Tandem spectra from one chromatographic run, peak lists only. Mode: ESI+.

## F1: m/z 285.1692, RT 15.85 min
250.223 11
255.988 14
268.007 100
276.956 3

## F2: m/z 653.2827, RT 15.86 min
223.217 5
251.030 7
333.375 5
334.117 10
369.152 100
393.929 11
414.127 3
460.488 13
498.736 10
523.418 8
552.191 5
561.371 17
580.300 5
598.238 8
607.919 8
622.062 15
626.107 4
635.273 44
636.250 38

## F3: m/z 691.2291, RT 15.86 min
356.973 18
655.183 10
672.659 5
673.175 100
674.159 39

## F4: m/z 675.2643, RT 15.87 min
248.865 3
341.092 40
341.992 5
391.138 5
517.169 4
519.183 3
547.160 9
565.139 20
566.102 8
583.199 24
584.279 11
639.087 24
640.133 11
657.134 100
657.712 6
658.279 34

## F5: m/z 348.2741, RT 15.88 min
154.926 29
172.845 100
184.077 4
190.129 10
191.028 6
192.889 5
195.057 12
212.956 75
228.176 9
273.045 4
285.131 10
295.100 72
298.001 7
303.155 12
303.902 5
307.181 11
312.165 23
313.163 73
316.024 4
320.169 4
330.081 20
331.228 10

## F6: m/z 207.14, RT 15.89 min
119.039 4
123.049 39
132.958 6
137.114 4
144.948 10
146.977 52
148.967 3
150.992 3
161.011 17
165.061 3
171.123 24
179.033 3
185.935 6
189.062 100

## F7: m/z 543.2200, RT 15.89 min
197.008 7
238.813 7
263.094 31
291.363 17
299.246 80
301.257 8
311.270 10
313.241 7
315.016 10
317.136 12
350.157 7
358.923 8
373.220 8
389.200 17
395.306 11
411.066 15
433.228 8
441.322 11
463.281 12
471.173 10
489.019 13
491.597 18
496.529 8
501.722 11
507.137 100
511.851 13
524.964 99
525.544 14

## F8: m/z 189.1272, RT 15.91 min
120.067 3
133.953 5
144.076 3
145.011 4
145.974 11
147.014 6
148.061 27
148.914 9
156.908 4
159.981 15
172.061 100
175.154 5

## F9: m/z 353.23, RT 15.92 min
149.126 8
169.076 4
234.973 3
245.148 3
254.062 5
263.133 20
272.194 17
281.109 5
284.116 4
289.055 10
299.372 11
307.192 3
309.169 3
317.059 22
321.137 6
322.321 4
335.049 100
336.389 3

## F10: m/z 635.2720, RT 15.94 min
244.034 7
263.078 10
297.042 7
299.296 11
317.206 17
319.333 17
369.338 5
399.837 13
409.025 5
441.156 10
451.035 30
478.123 6
518.797 12
524.975 13
525.613 15
539.057 4
543.184 78
549.049 3
559.171 9
576.375 6
581.541 5
589.308 20
599.303 17
608.528 7
617.002 100

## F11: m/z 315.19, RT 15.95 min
136.889 3
167.079 4
186.958 5
201.207 4
223.135 5
227.215 4
231.261 3
237.072 8
241.157 36
245.134 3
251.260 4
259.134 11
261.176 8
269.330 8
270.185 8
273.058 5
279.076 22
282.951 4
287.060 8
297.105 100
298.117 3

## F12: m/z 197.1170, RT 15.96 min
106.973 4
134.985 57
161.065 14
179.023 100

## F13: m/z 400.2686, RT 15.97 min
130.864 5
199.132 23
217.128 21
231.180 14
241.259 6
250.877 7
261.146 8
271.325 5
273.051 4
279.226 29
285.059 4
297.169 38
301.175 13
308.300 5
311.152 40
315.104 35
319.205 7
325.401 7
328.959 70
330.321 4
333.178 13
337.285 27
347.100 100
356.063 8
364.963 37
382.195 34
382.974 5
390.747 13

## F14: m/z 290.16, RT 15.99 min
213.024 100
244.115 5
245.094 15

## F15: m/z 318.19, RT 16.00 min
183.100 4
203.233 5
204.190 8
210.214 5
215.059 4
226.124 5
228.181 7
246.191 12
254.184 10
264.270 20
273.101 5
282.125 42
290.308 3
300.163 100
300.963 4

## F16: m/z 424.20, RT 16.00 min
166.112 15
184.162 22
187.063 16
228.889 16
251.036 29
253.288 17
256.122 15
269.105 33
282.185 19
347.053 23
353.084 25
360.178 33
361.276 69
363.309 34
364.316 39
365.814 28
367.289 24
375.292 58
379.084 70
383.014 45
388.382 24
389.139 56
395.103 66
405.167 60
406.386 100
407.286 49
415.014 57
415.707 80

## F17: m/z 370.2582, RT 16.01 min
128.966 12
147.043 12
156.972 3
187.109 4
220.134 6
229.181 4
240.829 7
245.995 3
259.006 24
260.231 7
268.986 3
276.101 3
277.079 6
278.197 9
282.164 9
299.235 7
300.249 32
317.048 20
318.090 100
325.106 5
326.205 3
327.069 5
328.170 4
335.155 16
336.037 53
352.134 7
353.191 29
354.008 6

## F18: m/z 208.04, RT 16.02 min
119.096 5
119.953 6
121.021 10
132.048 9
133.092 8
136.059 16
143.174 10
144.145 5
144.995 27
146.054 5
147.014 100
148.164 75
149.023 5
156.121 7
157.105 9
161.099 8
162.185 13
164.954 8
166.017 4
166.949 23
171.072 22
172.060 17
174.060 12
175.058 7
180.115 34
187.091 7
189.070 47
190.058 70

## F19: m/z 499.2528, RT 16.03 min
232.985 5
319.223 21
337.115 100
373.340 4
381.041 5
417.652 3
419.392 7
429.267 4
448.973 6
463.009 13
463.726 5
481.022 7
482.181 7

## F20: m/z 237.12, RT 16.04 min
109.078 3
120.880 3
122.928 3
131.068 5
132.892 3
135.026 7
149.104 4
152.920 4
159.085 56
161.095 6
163.055 10
173.147 7
177.168 20
180.168 3
180.993 27
183.045 17
191.186 4
195.132 5
201.034 31
219.036 100

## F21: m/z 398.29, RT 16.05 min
159.073 8
183.192 19
206.982 10
209.153 9
215.150 9
219.247 11
223.172 20
237.154 23
253.029 17
259.228 12
263.257 20
277.187 10
281.305 29
289.245 11
299.245 67
309.283 9
317.302 100
334.762 23
335.355 15
345.321 10
352.265 23
353.133 15
357.059 9
362.134 29
363.110 24
371.097 11
379.943 11
380.987 12

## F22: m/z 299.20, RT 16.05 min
142.925 4
145.077 4
157.053 3
171.065 9
182.965 5
185.031 7
195.177 4
197.065 12
199.092 8
211.209 3
213.159 7
215.196 5
221.189 6
225.166 5
227.032 5
229.114 14
235.184 7
237.258 5
239.145 12
243.053 4
244.987 3
253.124 17
257.192 5
263.115 37
271.131 3
281.224 100

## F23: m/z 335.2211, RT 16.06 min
121.135 3
200.188 4
205.055 4
222.134 4
276.343 8
282.075 5
288.019 3
290.107 5
291.181 13
293.108 7
300.242 57
304.158 18
305.215 4
318.150 100
327.154 5

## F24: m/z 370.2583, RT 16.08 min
219.084 7
229.161 3
236.954 15
259.177 4
263.214 5
281.129 13
299.183 53
317.075 100
334.995 67
352.154 4

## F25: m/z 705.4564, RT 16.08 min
297.011 24
333.130 5
359.419 14
373.220 8
396.861 8
463.729 38
539.833 4
543.128 6
550.077 21
563.034 14
564.327 9
573.499 12
581.201 17
589.162 28
591.162 23
595.286 8
613.292 7
625.534 15
643.207 13
651.328 26
655.346 32
658.979 20
669.256 21
673.054 30
674.083 35
687.147 100

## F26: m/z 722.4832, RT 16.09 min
301.205 32
322.118 38
369.167 7
392.344 100
417.351 43
427.375 16
469.048 27
510.866 48
538.064 79
585.916 74
641.450 34
648.206 21
662.240 43
664.307 66
668.723 48
679.177 55
690.200 20
703.697 37
704.445 20
705.347 76

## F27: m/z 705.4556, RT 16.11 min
265.979 17
266.985 13
325.249 16
346.298 8
356.025 8
365.255 16
387.994 13
391.398 100
419.424 28
506.785 11
630.481 16
632.053 18
635.138 21
660.301 27
661.466 31
662.050 5
670.093 25
688.196 10
689.020 26

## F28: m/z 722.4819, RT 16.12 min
321.083 7
371.340 61
391.070 64
392.193 12
395.200 24
396.785 34
397.372 15
399.382 56
409.339 27
425.852 70
433.204 13
439.421 75
514.366 20
533.000 5
643.465 23
651.282 35
687.362 100
688.455 84
705.183 48
705.994 26

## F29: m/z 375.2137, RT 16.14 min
162.076 9
180.072 20
190.961 3
207.086 9
219.108 5
259.070 39
260.208 8
277.107 25
278.177 6
281.170 5
287.160 5
299.203 5
305.107 52
306.093 11
316.215 5
339.243 9
340.160 4
357.222 100
358.123 45

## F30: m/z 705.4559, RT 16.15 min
227.129 4
329.176 24
343.903 11
373.243 11
391.254 100
397.287 9
401.193 5
479.203 8
483.072 9
506.151 10
511.385 23
523.320 7
609.062 11
619.520 15
638.165 23
639.115 4
645.108 4
689.167 54
689.753 10

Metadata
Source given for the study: sea water
Acquired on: TSQ Vantage (Thermo Scientific)
Setting: coastal bay, surface water
Material: surface seawater
Method: reverse phase LC, TSQ Vantage SRM, ESI
Data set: MetaboLights MTBLS293 - GNPS Metabolites from surface seawater collected in Narragansett Bay
